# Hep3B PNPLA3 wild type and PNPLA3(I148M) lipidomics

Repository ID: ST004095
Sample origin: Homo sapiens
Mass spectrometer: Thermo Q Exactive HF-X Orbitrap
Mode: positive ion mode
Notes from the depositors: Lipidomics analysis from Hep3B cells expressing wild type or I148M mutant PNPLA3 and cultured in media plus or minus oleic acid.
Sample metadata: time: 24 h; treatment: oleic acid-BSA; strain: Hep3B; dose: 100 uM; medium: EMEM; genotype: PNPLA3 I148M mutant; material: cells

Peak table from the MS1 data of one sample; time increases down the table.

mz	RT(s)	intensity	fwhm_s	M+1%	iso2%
1570.084	622	1.2e6	6	87	-
696.496	622	1.2e6	7	45	-
744.697	622	8.5e5	14	-	-
771.516	622	7.7e5	9	-	-
386.341	622	6.4e5	14	-	-
1520.065	622	6.3e5	7	90	-
802.472	622	5.6e5	5	-	-
808.485	622	5.6e5	9	-	-
770.738	622	5.5e5	6	-	-
623.503	623	5.9e6	7	48	-
1050.693	623	2.5e6	10	64	26
669.620	623	1.4e6	15	-	-
1539.062	623	1.2e6	7	93	-
607.391	623	5.5e5	15	-	-
601.518	625	2.7e6	11	-	-
822.527	625	1.9e6	8	44	-
384.326	625	8.6e5	20	-	-
1072.676	625	5.6e5	10	-	-
885.548	626	4.5e6	5	46	-
492.477	626	4.0e6	8	29	-
833.588	626	3.2e6	13	-	-
532.470	626	2.7e6	8	37	-
510.488	626	2.6e6	8	34	-
907.530	626	1.1e6	6	51	-
884.607	626	8.5e5	8	-	-
743.676	626	8.0e5	15	-	-
790.563	626	7.5e5	5	-	-
731.664	626	5.2e5	16	-	-
883.602	626	5.2e5	9	-	-
773.531	626	5.1e5	5	-	-
726.506	627	1.9e6	7	46	-
691.574	627	1.8e6	12	46	-
727.670	627	1.2e6	15	57	-
810.577	627	9.9e5	31	-	-
1541.071	627	5.7e5	14	-	-
816.550	628	1.4e6	8	39	-
647.645	628	8.1e5	11	41	-
849.548	628	5.3e5	4	-	-
745.697	628	5.2e5	17	-	-
784.575	629	7.5e6	12	-	-
862.625	629	2.0e6	20	52	26
805.555	629	1.8e6	15	-	-
589.519	629	1.1e6	5	27	-
882.601	629	9.5e5	10	-	-
702.506	629	6.2e5	5	-	-
814.499	629	5.4e5	7	-	-
867.579	629	5.1e5	5	-	-
887.563	629	5.1e6	6	46	18
772.549	629	6.1e5	12	-	-
709.691	629	5.4e5	13	-	-
755.557	630	4.0e6	8	-	-
750.565	630	2.0e6	10	50	-
909.544	630	1.5e6	7	47	-
928.591	630	1.2e6	5	49	-
1679.130	630	6.6e5	6	81	-
868.606	630	6.5e5	5	-	-
848.599	630	6.2e5	4	-	-
858.598	630	5.3e5	5	-	-
797.530	631	7.6e6	11	43	13
690.541	631	1.9e6	9	43	-
734.568	631	1.8e6	11	43	-
819.511	631	8.7e5	14	75	-
651.534	631	7.2e5	7	-	-
603.534	632	2.7e6	9	41	-
1567.116	632	2.0e6	5	97	42
813.497	632	1.1e6	9	-	-
836.592	632	9.2e5	8	-	-
1550.091	632	7.9e5	4	69	-
1519.096	632	6.2e5	5	-	-
740.559	633	1.2e6	11	-	-
265.252	633	8.4e5	6	-	-
739.527	633	7.4e5	4	-	-
1531.097	633	7.1e5	8	77	-
752.521	634	6.7e6	9	48	-
613.519	634	6.7e6	6	34	12
1500.097	634	2.0e6	6	109	-
214.504	634	1.5e6	8	-	-
791.542	634	7.3e5	5	-	-
873.549	635	3.2e6	6	47	-
1576.116	635	9.2e5	4	113	-
786.528	636	2.7e6	17	80	40
703.233	637	2.3e6	9	51	-
1428.623	637	1.4e6	7	-	-
1434.109	637	1.1e6	5	-	-
743.534	637	9.2e5	11	-	-
703.667	637	3.6e6	12	-	-
1447.128	637	2.3e6	9	78	46
703.709	637	1.8e6	11	-	-
703.932	637	1.8e6	11	44	-
1417.632	637	1.5e6	4	55	-
1460.122	637	1.4e6	11	-	-
704.463	637	1.1e6	7	-	-
792.537	637	8.6e5	7	-	-
747.607	637	8.0e5	11	-	-
1076.840	638	2.2e6	9	102	-
703.439	638	2.0e6	9	-	-
686.569	638	1.6e6	11	-	-
302.794	638	7.0e5	13	-	-
1428.122	639	5.7e6	7	96	35
704.692	639	1.6e6	6	-	-
1065.848	639	1.4e6	7	156	-
1444.106	639	9.2e5	8	-	-
346.333	639	7.1e5	4	-	-
1497.115	639	5.1e5	4	-	-
742.562	640	6.2e6	7	48	-
1445.126	640	5.8e6	6	75	-
1467.104	640	1.5e6	7	86	42
1459.118	640	1.4e6	10	-	-
811.530	640	1.4e6	11	-	-
1074.334	640	1.3e6	6	-	-
698.185	640	9.1e5	5	-	-
702.507	640	8.0e5	6	-	-
709.065	641	7.0e6	11	-	-
698.147	641	6.8e6	11	-	-
569.542	641	3.2e6	8	-	-
685.567	641	3.1e6	11	-	-
723.048	641	2.4e6	11	-	-
748.511	641	1.4e6	28	-	-
716.554	641	8.5e5	18	-	-
726.060	641	8.4e5	7	-	-
688.523	641	7.0e5	10	-	-
536.504	642	6.9e6	5	39	-
518.493	642	6.8e6	6	39	-
741.529	642	5.9e6	15	33	-
376.395	642	3.1e6	4	-	-
699.139	642	2.8e6	11	-	-
710.080	642	2.8e6	11	-	-
774.528	642	1.6e6	5	-	-
836.543	642	9.2e5	4	-	-
563.504	642	8.4e5	8	-	-
667.614	643	5.9e6	10	59	16
812.543	643	5.5e6	6	61	-
661.528	643	5.0e6	6	44	-
702.651	643	4.1e6	12	-	-
729.662	643	3.7e6	5	45	-
214.508	643	2.1e6	21	-	-
709.583	643	1.6e6	17	54	-
1485.132	643	1.2e6	11	72	-
699.603	643	9.6e5	8	-	-
666.602	643	7.3e5	12	-	-
452.394	643	6.0e5	5	-	-
1509.136	644	4.0e6	6	103	57
776.581	644	3.0e6	16	52	-
778.535	644	2.7e6	8	54	-
745.654	644	2.2e6	6	-	-
830.556	644	2.1e6	10	-	-
274.274	644	2.1e6	16	-	-
558.485	644	1.7e6	5	-	-
844.526	644	1.7e6	8	-	-
684.611	644	1.1e6	12	-	-
766.569	644	1.0e6	18	-	-
701.559	644	7.4e5	11	-	-
718.643	644	6.9e5	8	-	-
1612.130	645	2.1e6	5	99	66
1409.105	645	1.5e6	11	94	-
313.321	645	7.6e5	19	-	-
723.602	645	1.5e6	15	-	-
1442.216	645	8.0e5	4	-	-
201.639	646	7.2e5	11	-	-
829.553	647	6.5e6	11	-	-
806.480	647	2.1e6	10	-	-
799.913	647	1.4e6	10	-	-
813.309	647	1.3e6	9	-	-
798.528	648	2.6e6	8	53	-
818.590	648	1.6e6	15	53	-
908.617	648	1.2e6	9	-	-
715.509	648	1.2e6	11	-	-
1027.697	648	1.0e6	8	-	-
1535.154	648	9.0e5	12	-	-
589.519	648	8.4e5	15	-	-
201.643	648	6.0e5	11	-	-
1445.182	649	9.3e5	5	-	-
707.601	650	4.1e6	6	57	-
701.077	650	2.7e6	13	-	-
712.062	650	2.4e6	13	-	-
858.599	650	2.0e6	13	-	-
713.074	650	1.2e6	9	-	-
365.305	650	1.2e6	10	-	-
702.072	650	1.1e6	10	-	-
732.811	650	1.1e6	6	-	-
712.545	650	8.4e5	5	-	-
826.596	650	7.7e5	8	-	-
724.604	650	6.7e5	8	-	-
722.551	651	2.7e6	10	44	-
706.479	651	2.3e6	11	-	-
1536.157	651	7.5e5	8	-	-
208.143	651	7.4e5	10	-	-
208.147	651	7.0e5	7	-	-
1512.099	652	2.4e6	11	111	-
1638.144	652	1.1e6	10	-	-
1444.174	652	9.5e5	5	-	-
1412.067	653	5.8e6	5	79	47
1538.113	653	5.2e6	6	108	67
706.465	653	3.2e6	12	42	-
1664.158	653	1.6e6	4	68	-
549.487	653	1.2e6	9	-	-
729.664	653	1.1e6	5	-	-
1570.080	653	1.0e6	5	71	-
1438.083	653	5.4e6	10	88	43
744.495	653	2.8e6	10	38	-
